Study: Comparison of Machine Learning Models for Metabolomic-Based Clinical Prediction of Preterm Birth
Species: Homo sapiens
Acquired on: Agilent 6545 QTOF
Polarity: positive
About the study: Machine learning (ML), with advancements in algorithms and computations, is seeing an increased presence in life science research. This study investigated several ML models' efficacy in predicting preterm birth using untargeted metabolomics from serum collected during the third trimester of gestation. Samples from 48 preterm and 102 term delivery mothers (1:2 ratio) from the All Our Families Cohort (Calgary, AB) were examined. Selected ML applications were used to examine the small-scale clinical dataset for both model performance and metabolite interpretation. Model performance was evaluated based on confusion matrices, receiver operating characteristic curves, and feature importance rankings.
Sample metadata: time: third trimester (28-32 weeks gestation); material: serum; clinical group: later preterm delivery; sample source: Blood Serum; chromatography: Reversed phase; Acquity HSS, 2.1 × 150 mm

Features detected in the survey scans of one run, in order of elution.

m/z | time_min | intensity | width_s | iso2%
396.159 | 8.71 | 5.0e2 | 3 | -
220.619 | 8.72 | 5.1e2 | 3 | -
445.207 | 8.72 | 5.4e2 | 3 | -
527.829 | 8.73 | 5.9e2 | 11 | -
330.299 | 8.74 | 2.0e3 | 4 | -
425.762 | 8.74 | 5.5e2 | 13 | -
324.216 | 8.74 | 7.2e2 | 3 | -
527.327 | 8.75 | 9.5e2 | 11 | -
235.166 | 8.75 | 1.4e3 | 7 | -
403.247 | 8.76 | 1.5e3 | 14 | -
363.176 | 8.76 | 1.2e3 | 5 | -
195.583 | 8.76 | 1.1e3 | 5 | -
379.170 | 8.76 | 6.7e2 | 9 | -
505.817 | 8.76 | 4.9e2 | 14 | -
237.145 | 8.79 | 7.0e2 | 8 | -
329.228 | 8.79 | 3.2e3 | 5 | -
381.234 | 8.79 | 1.3e3 | 11 | -
739.479 | 8.79 | 8.2e2 | 11 | -
505.316 | 8.80 | 8.8e2 | 12 | -
369.226 | 8.81 | 1.6e3 | 4 | -
351.215 | 8.81 | 1.1e3 | 3 | -
313.165 | 8.81 | 7.7e2 | 4 | -
295.152 | 8.81 | 5.9e2 | 6 | -
386.252 | 8.81 | 9.9e2 | 4 | -
224.603 | 8.81 | 9.0e2 | 4 | -
407.181 | 8.81 | 7.9e2 | 4 | -
381.736 | 8.81 | 5.1e2 | 11 | -
468.307 | 8.82 | 7.3e2 | 4 | -
283.129 | 8.83 | 3.0e3 | 4 | -
431.260 | 8.83 | 6.7e2 | 5 | -
696.456 | 8.83 | 5.5e2 | 11 | -
331.141 | 8.84 | 8.2e2 | 4 | -
269.171 | 8.84 | 6.4e2 | 5 | -
453.244 | 8.84 | 2.0e3 | 3 | -
163.585 | 8.84 | 1.8e3 | 4 | -
412.319 | 8.85 | 2.5e3 | 5 | -
777.392 | 8.85 | 1.7e3 | 3 | -
695.453 | 8.85 | 1.6e3 | 12 | -
483.302 | 8.85 | 8.0e2 | 10 | -
339.213 | 8.86 | 2.4e3 | 4 | -
172.170 | 8.86 | 1.8e3 | 4 | -
160.562 | 8.86 | 1.4e3 | 4 | -
432.249 | 8.86 | 1.2e3 | 4 | -
823.377 | 8.86 | 9.1e2 | 3 | -
795.358 | 8.86 | 8.0e2 | 3 | -
404.217 | 8.86 | 6.4e2 | 4 | -
586.359 | 8.86 | 4.8e2 | 13 | -
425.147 | 8.86 | 4.8e2 | 4 | -
233.586 | 8.86 | 1.8e3 | 3 | -
254.100 | 8.86 | 1.3e3 | 4 | -
181.075 | 8.86 | 9.4e2 | 4 | -
666.413 | 8.86 | 5.0e2 | 13 | -
335.145 | 8.87 | 4.9e2 | 7 | -
651.427 | 8.89 | 2.6e3 | 12 | -
323.146 | 8.91 | 3.0e3 | 6 | -
564.346 | 8.91 | 5.5e2 | 14 | -
461.288 | 8.91 | 5.5e2 | 8 | -
449.213 | 8.92 | 1.2e3 | 5 | -
335.182 | 8.92 | 1.1e3 | 4 | -
267.155 | 8.93 | 9.1e2 | 4 | -
305.171 | 8.93 | 7.3e2 | 5 | -
247.129 | 8.93 | 4.8e2 | 4 | -
359.218 | 8.93 | 2.0e3 | 3 | -
140.068 | 8.93 | 8.8e2 | 6 | -
251.198 | 8.93 | 5.6e2 | 5 | -
317.171 | 8.93 | 5.2e2 | 4 | -
296.161 | 8.93 | 4.9e2 | 7 | -
285.106 | 8.94 | 1.9e3 | 2 | -
289.137 | 8.94 | 1.2e3 | 2 | -
569.327 | 8.94 | 1.1e3 | 3 | -
369.127 | 8.94 | 9.5e2 | 3 | -
501.176 | 8.94 | 9.4e2 | 3 | -
380.254 | 8.94 | 8.2e2 | 7 | -
314.304 | 8.94 | 6.4e2 | 4 | -
271.086 | 8.95 | 1.7e3 | 4 | -
238.111 | 8.95 | 1.4e3 | 3 | -
197.085 | 8.95 | 1.1e3 | 4 | -
244.128 | 8.95 | 1.1e3 | 4 | -
285.146 | 8.95 | 7.9e2 | 3 | -
319.187 | 8.95 | 6.7e2 | 13 | -
243.090 | 8.95 | 6.6e2 | 3 | -
284.116 | 8.95 | 6.2e2 | 4 | -
257.116 | 8.95 | 5.2e2 | 3 | -
396.239 | 8.95 | 5.1e2 | 3 | -
343.186 | 8.95 | 4.9e2 | 11 | -
411.203 | 8.95 | 3.3e3 | 3 | -
299.080 | 8.95 | 2.1e3 | 5 | -
353.132 | 8.95 | 1.8e3 | 2 | -
226.950 | 8.95 | 1.0e3 | 2 | -
353.192 | 8.95 | 9.5e2 | 4 | -
203.101 | 8.95 | 9.5e2 | 3 | -
90.976 | 8.95 | 8.9e2 | 3 | -
483.253 | 8.95 | 5.8e2 | 5 | -
243.941 | 8.95 | 4.9e2 | 1 | -
607.401 | 8.96 | 3.0e3 | 11 | -
327.192 | 8.96 | 1.7e3 | 5 | -
278.208 | 8.96 | 1.5e3 | 5 | -
297.109 | 8.96 | 1.1e3 | 4 | -
357.202 | 8.96 | 1.0e3 | 3 | -
303.119 | 8.96 | 8.4e2 | 4 | -
